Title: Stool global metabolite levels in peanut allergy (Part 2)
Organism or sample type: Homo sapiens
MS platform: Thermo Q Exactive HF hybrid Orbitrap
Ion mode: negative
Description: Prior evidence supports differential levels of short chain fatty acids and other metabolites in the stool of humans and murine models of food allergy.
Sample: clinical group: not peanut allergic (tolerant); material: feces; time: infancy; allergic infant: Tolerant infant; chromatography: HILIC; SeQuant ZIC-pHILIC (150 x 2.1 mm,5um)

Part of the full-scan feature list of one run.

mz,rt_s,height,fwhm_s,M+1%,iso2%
356.904,1574,5.1e4,114,-,-
124.001,1574,4.4e4,15,-,-
92.033,1574,4.3e4,23,-,-
559.815,1574,4.2e4,24,-,-
144.943,1574,3.8e4,18,-,-
80.011,1575,3.7e5,35,-,-
334.896,1575,2.1e5,110,-,-
140.977,1575,1.4e5,31,-,-
84.990,1575,1.2e5,27,-,-
206.949,1575,1.0e5,35,-,-
484.850,1575,5.7e4,63,-,-
336.895,1575,4.1e4,32,-,-
367.882,1577,1.4e5,46,-,-
272.922,1577,1.3e5,80,-,-
612.797,1577,1.0e5,41,-,-
117.019,1577,4.6e4,13,-,-
174.985,1577,4.4e4,41,-,-
347.885,1578,1.9e5,56,-,-
128.034,1578,4.0e4,13,-,-
506.832,1579,8.2e4,94,4,-
824.725,1579,5.9e4,41,16,-
294.904,1581,3.3e5,110,-,-
96.987,1581,9.2e4,30,-,-
378.886,1581,4.1e4,92,-,-
145.978,1581,3.9e4,26,-,-
89.039,1582,8.5e4,9,-,-
440.861,1582,7.2e4,99,-,-
718.760,1582,4.6e4,35,-,-
145.983,1582,4.1e4,27,-,-
665.778,1582,3.9e4,27,-,-
95.979,1583,4.5e4,9,-,-
100.967,1586,7.5e4,13,-,-
93.018,1588,4.7e4,38,-,-
98.024,1588,3.9e4,20,-,-
91.039,1590,7.0e4,10,-,-
134.960,1591,7.4e4,39,-,-
101.980,1591,4.8e4,19,-,-
117.019,1593,4.2e4,37,-,-
98.966,1593,3.9e4,27,-,-
96.987,1596,4.3e4,9,-,-
89.008,1597,8.5e4,5,-,-
105.935,1597,4.0e4,15,-,-
88.039,1598,9.4e4,89,-,-
172.957,1598,5.0e4,65,-,-
89.008,1600,7.0e4,10,-,-
129.055,1600,6.1e4,14,-,-
91.039,1601,8.2e4,11,-,-
140.978,1604,4.3e4,29,-,-
115.076,1606,1.1e5,56,-,-
90.027,1607,1.6e5,503,-,-
91.039,1609,6.9e4,14,-,-
95.979,1609,5.7e4,34,-,-
92.033,1609,4.1e4,28,-,-
101.023,1614,5.2e4,47,-,-
89.038,1615,8.0e4,7,-,-
288.887,1615,4.3e4,36,-,-
89.008,1619,7.6e4,9,-,-
129.055,1622,5.5e4,38,-,-
89.038,1623,7.8e4,7,-,-
93.018,1623,3.9e4,19,-,-
89.008,1626,8.2e4,9,-,-
89.038,1626,6.4e4,21,-,-
91.039,1627,7.9e4,38,-,-
92.033,1628,4.2e4,19,-,-
416.842,1631,3.9e4,13,-,-
134.960,1632,8.1e4,47,-,-
310.878,1635,5.0e4,15,-,-
96.976,1636,4.1e4,16,-,-
89.008,1638,8.4e4,23,-,-
244.906,1638,7.1e4,13,-,-
204.913,1639,2.1e5,19,3,6
95.979,1639,6.4e4,26,-,-
326.851,1639,4.0e4,12,-,-
118.957,1640,8.0e4,5,-,-
89.008,1640,4.8e4,8,-,-
117.018,1642,3.8e4,7,-,-
260.880,1643,5.7e4,22,-,-
116.936,1643,4.6e4,7,-,-
342.825,1644,3.8e4,17,-,-
92.021,1646,6.7e4,30,-,-
162.939,1646,5.7e4,22,-,-
101.023,1646,4.7e4,38,-,-
143.107,1649,1.3e5,30,-,-
134.960,1649,5.3e4,9,-,-
123.980,1652,4.1e4,12,-,-
92.033,1653,4.8e4,15,-,-
128.035,1653,4.0e4,35,-,-
160.985,1654,1.1e5,9,-,-
134.960,1654,5.0e4,13,-,-
160.911,1656,1.6e5,21,-,-
116.981,1656,1.6e5,7,-,-
97.983,1656,7.9e4,11,-,-
74.967,1656,6.3e4,14,-,-
118.963,1656,5.0e4,25,-,-
184.929,1657,5.9e4,39,-,-
91.039,1657,5.6e4,5,-,-
117.954,1657,5.0e4,17,-,-
115.975,1657,4.2e4,17,-,-
160.985,1658,1.7e5,5,-,-
162.953,1658,1.2e5,31,-,-
